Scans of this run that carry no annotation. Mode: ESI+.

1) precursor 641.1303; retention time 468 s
(177.0550, 999) (303.0503, 143) (178.0611, 114) (339.1070, 106) (321.0996, 77) (304.0529, 39) (195.0675, 38) (340.1055, 34) (145.0294, 31)

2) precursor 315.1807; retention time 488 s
(135.0436, 999) (95.0869, 204) (145.1020, 158) (107.0852, 154) (185.1288, 134) (197.1335, 132) (199.1465, 125) (147.0798, 112) (143.0897, 107) (157.1039, 107) (119.0840, 104) (183.1073, 100) (271.0591, 98) (121.0671, 96) (297.1863, 95) (223.1470, 89) (67.0206, 87) (182.1101, 85)

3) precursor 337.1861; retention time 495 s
(145.1040, 999) (131.0836, 215) (177.0570, 188) (146.1062, 157) (105.0704, 140) (159.1152, 136) (143.0864, 135) (95.0843, 120) (241.1646, 117) (223.1486, 114) (175.1150, 103) (181.1048, 99) (171.1187, 96) (165.0955, 95) (213.1604, 85) (69.0689, 84) (79.0542, 83) (81.0704, 79)

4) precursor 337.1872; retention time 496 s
(145.1011, 999) (159.1207, 258) (105.0708, 222) (259.1754, 160) (131.0853, 159) (241.1610, 154) (146.1052, 132) (199.1224, 106) (177.0519, 97) (157.1011, 96) (121.1015, 92) (83.0847, 91) (223.1582, 84) (83.0496, 77) (185.1253, 77) (197.1343, 77) (155.0835, 75) (133.1035, 74)

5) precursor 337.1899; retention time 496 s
(145.1024, 999) (131.0870, 215) (199.1434, 197) (105.0722, 178) (159.1180, 177) (133.1024, 97) (223.1518, 92) (146.1076, 89) (157.1050, 83) (81.0692, 82) (177.0567, 79) (109.0625, 72) (185.0965, 72) (121.0606, 58) (137.0874, 57) (95.0864, 54) (111.0790, 53) (145.0392, 51)

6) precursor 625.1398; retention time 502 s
(177.0548, 999) (287.0542, 142) (339.1093, 125) (178.0574, 125) (321.1000, 112) (145.0277, 53) (195.0618, 38) (299.2083, 30) (285.1030, 26) (340.1123, 24)

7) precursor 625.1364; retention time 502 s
(177.0554, 999) (339.1059, 128) (178.0599, 107) (321.0952, 73) (287.0604, 72) (145.0380, 39) (340.1020, 33) (163.0530, 21) (288.0584, 21)

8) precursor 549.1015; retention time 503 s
(301.0741, 999) (302.0795, 214) (127.0350, 149) (159.0268, 103) (69.0367, 93) (231.0443, 72) (81.0312, 69) (145.0487, 65) (303.0521, 63) (105.0206, 56) (163.1098, 49) (131.0465, 47) (177.0439, 46) (85.0282, 43)

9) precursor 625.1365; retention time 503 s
(177.0557, 999) (339.1101, 146) (178.0599, 135) (321.0968, 96) (287.0561, 79) (145.0249, 60) (340.1135, 29) (321.1714, 21)

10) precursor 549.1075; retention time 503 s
(301.0716, 999) (302.0742, 207) (127.0377, 165) (105.0195, 67) (99.0453, 67) (145.0459, 61) (97.0287, 56) (163.0713, 56) (302.1306, 51) (177.0573, 47) (159.0288, 46) (159.0622, 42) (265.1961, 40) (392.2329, 39) (157.1054, 35) (85.0288, 35)

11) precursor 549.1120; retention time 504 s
(301.0707, 999) (302.0723, 193) (127.0408, 191) (109.0292, 108) (85.0267, 93) (159.0270, 92) (231.0626, 60) (145.0518, 59) (303.0782, 57) (301.1871, 51) (273.0958, 32) (147.0261, 31) (258.1052, 30) (215.0438, 29)

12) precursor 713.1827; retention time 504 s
(177.0555, 999) (339.1038, 270) (178.0635, 181) (163.0366, 107) (195.0664, 67) (321.0949, 42) (179.0772, 41) (340.1226, 41) (149.0662, 38) (207.0383, 38) (357.1103, 37)

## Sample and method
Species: Diocirea microphylla
Instrument: micrOTOF-Q II
Sample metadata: setting: eremean; phylogenetic clade: h3; material: leaf extract
Data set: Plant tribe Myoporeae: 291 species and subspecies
